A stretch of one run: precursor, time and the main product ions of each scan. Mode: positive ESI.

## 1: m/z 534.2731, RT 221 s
strong (>30%): 511.2558 483.2603 465.2542 447.2415 429.2282
medium (5-30%): 531.2687 513.2527 512.2670 501.2063 484.2631 466.2545 430.2397 428.2161 427.2185 412.2189 411.2165 393.2086 245.0684

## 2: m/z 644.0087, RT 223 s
strong (>30%): 644.0126
medium (5-30%): 641.5063 564.3837 536.0128 461.0747 460.0311 380.0619 377.1449 351.1204 345.1283 277.0549 209.0858 205.0295 188.0692 182.9521 175.1231 164.0466 144.1077

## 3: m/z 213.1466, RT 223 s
strong (>30%): 213.1461
medium (5-30%): 210.0666 196.1500 195.1393 185.0313 179.0387 168.9736 151.9423 143.9937 130.9591 125.0620 109.1027 102.9702 84.9590 83.0828
weak (<5%): 207.9787 172.9770 172.9410

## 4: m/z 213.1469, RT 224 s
strong (>30%): 213.1455
medium (5-30%): 209.9504 206.9659 202.1095 198.0512 194.1043 191.9243 179.9283 175.0852 168.9017 163.0132 162.0073 158.9320 145.0198 143.9958 135.0090 131.9279 84.9599

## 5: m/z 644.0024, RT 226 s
strong (>30%): 642.0178 603.2069 602.7350 591.6273 579.2513 577.1669 530.6331 518.0100 487.5309 486.2603 377.3729 331.1848 307.1997 295.0853 255.0939 197.0125 190.9872 167.0796

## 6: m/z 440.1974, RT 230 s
strong (>30%): 177.0539 145.0286
medium (5-30%): 411.1853 398.2659 379.1430 366.1842 347.1892 343.1047 326.0953 292.2092 252.9323 241.1245 187.9872 184.9893 178.0565 137.0993 121.1020 120.0746

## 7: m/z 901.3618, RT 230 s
strong (>30%): 901.3664
medium (5-30%): 898.3664 857.3598 848.9036 823.4290 764.7294 740.9565 722.1573 652.3025 589.2736 570.2895 534.5703 471.0872 466.2271 241.9586 158.8896 157.0405 145.0297

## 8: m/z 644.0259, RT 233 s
strong (>30%): 641.0076 636.0155 622.2480 602.0091 550.0099 487.2776 480.2205 473.4073 463.2146 455.1657 346.1742 341.2573 269.1991 269.1418 219.0147 181.0542 147.0448 146.0979

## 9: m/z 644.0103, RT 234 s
strong (>30%): 644.0134
medium (5-30%): 641.0243 576.1894 567.2083 530.9704 470.0805 422.0063 400.9355 348.1196 341.2465 339.0988 332.1792 297.9104 245.2006 193.1010 174.1100 139.0384 110.0702

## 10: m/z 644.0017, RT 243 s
strong (>30%): 644.0104
medium (5-30%): 639.2217 611.2001 597.5527 563.8502 552.8441 523.1898 488.2945 469.3682 379.3044 345.1798 343.1853 301.1520 282.0339 261.1175 240.1039 214.9937 147.0602

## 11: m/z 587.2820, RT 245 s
strong (>30%): 587.2884 585.2567 466.2291 464.2125 462.1919 343.1660
medium (5-30%): 585.3080 465.2192 463.2111 411.2219 406.2109 358.1608 348.2082 346.1903 344.1711 301.1505 299.1297 174.9981

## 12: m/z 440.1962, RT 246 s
strong (>30%): 177.0537
medium (5-30%): 402.3249 386.3221 344.0595 325.1076 323.0885 307.1016 293.0851 291.1356 265.1541 222.8580 201.0566 200.1594 178.0580 177.0077 163.0099 145.0294 117.0328

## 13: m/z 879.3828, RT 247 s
strong (>30%): 879.3889 439.1858 351.0879 325.1092 291.1369 177.0542
medium (5-30%): 860.3556 703.3068 644.6387 413.2154 352.0898 326.1094 323.0856 307.0985 293.0784 292.1342 266.1493 229.1179

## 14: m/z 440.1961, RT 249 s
strong (>30%): 177.0557 145.0282
medium (5-30%): 437.1832 357.0836 351.0796 325.0570 324.0988 308.0637 284.2085 265.1473 255.1758 191.0254 181.1001 178.0578 149.0610 146.0355 144.9804 117.0329

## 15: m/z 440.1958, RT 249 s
strong (>30%): 177.0547
medium (5-30%): 308.0692 178.0560 145.0273
weak (<5%): 440.1961 351.0829 325.1036 309.0752 207.0164 147.1173

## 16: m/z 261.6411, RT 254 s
strong (>30%): 250.1275 241.1262 232.1219
medium (5-30%): 259.1363 241.0854 223.1171 222.1071 214.1126 207.0511 192.0916 191.1048 184.0756 175.0311 166.0880 161.1001 152.0701 143.0852 139.0573

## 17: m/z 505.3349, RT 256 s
strong (>30%): 505.3354
medium (5-30%): 481.2452 456.2892 447.2397
weak (<5%): 485.3278 481.9683 467.3242 431.3316 413.0463 410.1918 383.1419 351.1576 339.7175 331.2331 313.2340 230.1117 228.0841 173.1242

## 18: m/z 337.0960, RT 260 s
strong (>30%): 335.2214 335.1844 331.2215 320.6771 313.1888 312.9024 297.8707 291.1332 277.1487 261.0266 251.8868 233.0672 176.9990 174.9952 162.1125 160.9105 95.0820 85.0283

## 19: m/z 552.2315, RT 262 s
strong (>30%): 530.2191 529.2109 511.2029 413.2361
medium (5-30%): 531.2247 494.2007 493.1960 431.2475 417.0987 414.2428 396.2402 395.2280 314.1355 313.1436 269.1129 201.1650 163.1475 121.1109

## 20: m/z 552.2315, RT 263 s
strong (>30%): 530.2198 529.2159 413.2355
medium (5-30%): 531.2172 511.2017 493.1901 449.2527 432.2501 431.2480 414.2366 395.2267 331.1570 161.1339
weak (<5%): 530.1284 495.2107 493.0359 396.2263 147.1181

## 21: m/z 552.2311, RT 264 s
strong (>30%): 529.2143 413.2366
medium (5-30%): 531.2128 530.2160 512.2073 511.2017 494.1920 493.1919 432.2529 431.2462 414.2423 411.2196 395.2243
weak (<5%): 529.1545 175.1468

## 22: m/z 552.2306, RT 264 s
strong (>30%): 529.2126 511.2019 493.1913 431.2500 413.2364
medium (5-30%): 531.2197 530.2195 512.2095 495.2006 494.1941 432.2537 414.2433 396.2313 395.2265 251.0973
weak (<5%): 450.2700 331.1616 269.1062

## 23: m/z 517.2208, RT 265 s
strong (>30%): 517.2191 162.1128 142.9356
medium (5-30%): 515.2731 464.5311 435.0736 417.3323 363.0123 352.0883 313.1612 299.1298 211.1390 202.1409 167.0339 165.1245 159.0021 151.0871 133.0989

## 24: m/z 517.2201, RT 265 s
strong (>30%): 517.2239 142.9383
medium (5-30%): 507.7486 497.1025 460.5553 459.7648 457.2040 437.2717 435.2555 404.1281 357.2934 320.0023 308.1831 271.0860 222.9901 179.0348 145.0490 142.9109

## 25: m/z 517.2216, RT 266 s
strong (>30%): 517.2234 162.1122 142.9384
medium (5-30%): 515.2145 442.2393 422.0579 401.3470 386.1488 313.9550 285.0718 271.1098 245.0060 160.9493 151.1527 144.9361 119.0895 85.0281 81.0831

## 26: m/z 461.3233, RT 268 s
strong (>30%): 461.3226
medium (5-30%): 459.2820 458.8240 451.4728 450.0806 446.6638 445.3180 409.2950 386.0553 332.9430 310.0152 277.1307 273.2304 251.1837 219.0904 200.1433 140.0628 122.0585

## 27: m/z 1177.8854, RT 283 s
strong (>30%): 357.2795
medium (5-30%): 786.5983 785.6000 768.5885 767.5799 749.5668 376.2914 375.2921 358.2795 275.2032 215.1798 175.1494
weak (<5%): 751.5905 207.1452

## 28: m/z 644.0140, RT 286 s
strong (>30%): 644.0148
medium (5-30%): 635.2339 621.1134 613.1885 582.0100 581.0151 566.6680 523.2639 364.1606 357.2474 299.1322 280.9905 190.9916 185.1597 181.0950 149.1339 145.0541 86.0957

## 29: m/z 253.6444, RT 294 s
strong (>30%): 224.1243
medium (5-30%): 245.1346 242.1425 236.1279 233.1320 215.1210 211.1573 206.1163 205.1385 194.1778 187.1027 183.1137 162.1358 159.0765 143.0893 93.0725
weak (<5%): 251.1827 178.0620

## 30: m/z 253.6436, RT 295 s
strong (>30%): 233.1329 224.1243
medium (5-30%): 245.1401 242.1396 236.1366 215.1286 206.1147 196.1077 175.0747 175.0356 161.1362 149.0745 85.0315
weak (<5%): 207.0500 202.1714 198.0580 136.0728 86.0300

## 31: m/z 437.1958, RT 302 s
strong (>30%): 437.1912
medium (5-30%): 376.0877 351.1808 345.2381 330.1009 325.6628 299.2610 296.1087 291.9617 266.2878 258.9884 256.1012 240.1801 231.0966 169.0141 160.1129 160.0513 156.0751

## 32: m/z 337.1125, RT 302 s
strong (>30%): 337.1087
medium (5-30%): 335.2073 334.3939 303.2409 299.0814 294.9370 289.9994 281.9348 243.1216 234.1462 210.1178 168.9442 99.0454
weak (<5%): 301.0908 275.1496 221.9991 149.1300 77.0380

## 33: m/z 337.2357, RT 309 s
strong (>30%): 337.2382
medium (5-30%): 330.9190 324.3711 312.1047 297.1543 296.1659 293.1653 291.1989 281.9344 257.9783 247.0730 237.1093 226.8419 179.0205 175.1549 131.0803 120.0797 86.9787

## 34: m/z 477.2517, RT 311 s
strong (>30%): 449.2568 431.2490
medium (5-30%): 469.2837 468.2734 467.2724 450.2638 432.2524 414.2400 413.2392 413.1996 395.2278 303.1335
weak (<5%): 449.1382 440.2527 393.2123 383.7566 357.2838

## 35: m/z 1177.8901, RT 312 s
strong (>30%): 785.5936 358.2834 357.2800
medium (5-30%): 787.5992 786.5961 375.2897

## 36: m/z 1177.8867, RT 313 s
strong (>30%): 785.5917 358.2835 357.2791
medium (5-30%): 787.5972 786.6035 375.2929
weak (<5%): 339.2710

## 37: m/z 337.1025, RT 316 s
strong (>30%): 337.1031
medium (5-30%): 319.1802 316.1219 309.1758 293.8039 292.9402 270.8835 257.8102 250.9417 230.9479 164.9874 103.0761 97.0690
weak (<5%): 317.1666 231.0534 227.1615 173.9936 86.0963

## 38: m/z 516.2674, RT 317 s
strong (>30%): 516.2665 513.3101
medium (5-30%): 514.3260 503.3011 494.7052 489.2939 447.2411 443.2093 407.8068 268.9993 264.2680 240.0175 231.0157 214.0703 187.0647 184.0717 176.8745 172.9480

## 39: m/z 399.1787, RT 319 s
strong (>30%): 397.1915 383.3298 352.2216 339.2238 331.2173 310.1806 262.0634 231.1668 189.1691 175.1603 171.1246 163.1581 147.0813 144.0989 133.0998 125.1019 86.0054 81.0443

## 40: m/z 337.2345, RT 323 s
strong (>30%): 337.2346
medium (5-30%): 335.2140 330.2458 329.6927 290.1906 273.7052 266.1620 262.2464 253.1493 251.9283 247.1374 198.9906 191.0270 165.1325 151.0242 146.0388 117.9998 83.0838

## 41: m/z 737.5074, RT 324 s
strong (>30%): 737.5114
medium (5-30%): 677.5406 658.6669 648.9743 615.3523 506.7258 505.1487 503.5602 498.5518 437.1893 384.3929 383.3107 381.2551 259.1594 210.9500 184.0354 140.0673 133.0818

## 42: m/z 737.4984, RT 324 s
strong (>30%): 737.5057
medium (5-30%): 699.5298 697.0735 690.0214 667.5007 659.1757 657.8271 553.0056 437.3214 296.0231 256.1174 244.0805 240.9093 236.9422 215.1279 184.0727 136.0097 129.0908

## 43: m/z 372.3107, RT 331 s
strong (>30%): 372.3143 370.2935 370.2063
medium (5-30%): 370.3495 361.0294 356.3207 355.2898 351.0462 345.8978 339.0058 336.2881 319.9522 310.1926 252.0164 211.9959 155.1407 144.1036 85.0299

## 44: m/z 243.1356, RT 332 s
strong (>30%): 243.1361
medium (5-30%): 240.1281 232.1700 224.1364 215.9345 202.9757 201.9780 201.0246 200.9825 172.0951 165.0759 149.9470 149.0836 145.0595 86.9871 85.0260 81.0699

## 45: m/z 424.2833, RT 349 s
strong (>30%): 424.2881 422.3353 252.2690
medium (5-30%): 412.6558 408.3045 406.2729 396.0400 375.9271 354.0307 313.2029 295.1454 290.9134 253.2715 190.8036 155.0090 145.1030 142.0007 98.9836

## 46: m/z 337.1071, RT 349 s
strong (>30%): 337.1056
medium (5-30%): 331.2115 317.1740 313.0049 306.1395 279.1554 211.0533 194.1360 177.0088 128.9860 118.9190 117.0724 99.0805
weak (<5%): 313.9105 276.0122 241.9134 218.0131 188.1206

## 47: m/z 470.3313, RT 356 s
strong (>30%): 470.3283
medium (5-30%): 468.4215 467.8114 453.0904 432.7005 411.2567 402.8075 379.9607 369.0402 343.1844 338.2066 311.1953 281.1830 145.1022 133.1020 132.0858 121.0997 85.0287

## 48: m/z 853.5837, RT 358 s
strong (>30%): 853.5837
medium (5-30%): 850.5574 850.5065 835.4730 736.3450 705.0475 684.2404 614.6794 476.0677 461.0967 460.2200 454.3197 449.6622 331.1964 244.0409 136.0620 104.1052 86.0969

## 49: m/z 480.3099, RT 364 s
strong (>30%): 480.3128 339.2935
medium (5-30%): 478.3062 477.2855 477.2367 475.7326 462.3038 448.0830 419.2609 341.3046 340.2922 337.2799 308.2973 305.1172 194.9080 192.9611 177.0526 165.0904

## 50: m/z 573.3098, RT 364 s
strong (>30%): 313.2772
medium (5-30%): 556.2961 555.2828 537.2742 530.9665 526.0020 393.2403 392.1606 383.1752 345.1042 314.2755 313.2213 266.2839 261.0257 198.8771 162.9201 125.1317 113.0008

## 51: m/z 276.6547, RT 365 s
strong (>30%): 149.0227
medium (5-30%): 269.9265 264.0902 259.1376 253.9490 250.1631 237.0567 235.9568 233.0481 206.9354 192.9135 184.0735 167.0318 139.0443 121.1049 121.0236 85.0286 83.0464

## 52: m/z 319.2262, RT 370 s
strong (>30%): 319.2227
medium (5-30%): 303.1512 297.0971 285.1433 277.1520 275.0732 274.0229 206.9988 184.0728 180.1049 163.0238 128.0672 118.9253 86.0942
weak (<5%): 295.1067 274.1696 262.1065 211.0378

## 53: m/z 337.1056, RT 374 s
strong (>30%): 337.1068
medium (5-30%): 335.1013 325.1469 322.3139 300.0451 291.1325 284.8029 280.9749 262.0230 256.1382 245.0680 200.9513 191.0898 173.0140 162.9512 158.9597 125.0185 84.9618

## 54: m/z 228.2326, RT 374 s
strong (>30%): 228.2344
medium (5-30%): 224.1419 213.1156 145.0965
weak (<5%): 215.0242 203.0262 200.9488 193.0691 191.1362 191.1042 125.0982 118.9411 111.0784 102.0925 100.0744 88.0708

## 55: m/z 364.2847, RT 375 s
strong (>30%): 364.2843
medium (5-30%): 361.2288 357.6764 337.2007 313.9395 303.2661 296.9767 271.1752 241.2585 233.0211 215.0190 210.9373 184.0726 177.0507 158.9551 154.9407 85.0299 81.0701

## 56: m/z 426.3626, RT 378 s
strong (>30%): 426.3574
medium (5-30%): 424.3409 424.1844 414.4155 402.7254 375.2441 367.2822 362.9677 357.2272 340.2202 339.2195 335.1888 288.9195 220.9305 144.1046 110.0780 95.0787 85.0303

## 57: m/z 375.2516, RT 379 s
strong (>30%): 375.2554
medium (5-30%): 368.1852 360.0015 354.1944 347.7109 335.1780 299.1050 283.2676 282.2747 279.0986 263.2160 247.1633 213.1181 149.0608 140.1300 133.0968 95.0841 90.0546

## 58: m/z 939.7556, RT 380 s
strong (>30%): 640.4921 639.4883 357.2324 339.2218
medium (5-30%): 641.4955 375.2419 358.2353 345.2383 340.2242 321.2124
weak (<5%): 376.2466

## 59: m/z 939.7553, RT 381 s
strong (>30%): 640.4915 639.4878 357.2326 339.2214
medium (5-30%): 641.4958 375.2439 358.2362 345.2392 340.2249 321.2115

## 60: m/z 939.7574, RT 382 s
strong (>30%): 640.4911 639.4907 357.2319 339.2222
medium (5-30%): 641.4952 375.2405 358.2370 345.2403 340.2265 321.2115

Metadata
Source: Homo sapiens
MS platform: impact
Sample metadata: clinical group: healthy; extract: ethanol-water (9:1); method: C18 reverse phase, ESI positive, Maxis Impact HD; time: day 18; material: feces
Dataset: Malawi Legume Study
Accession: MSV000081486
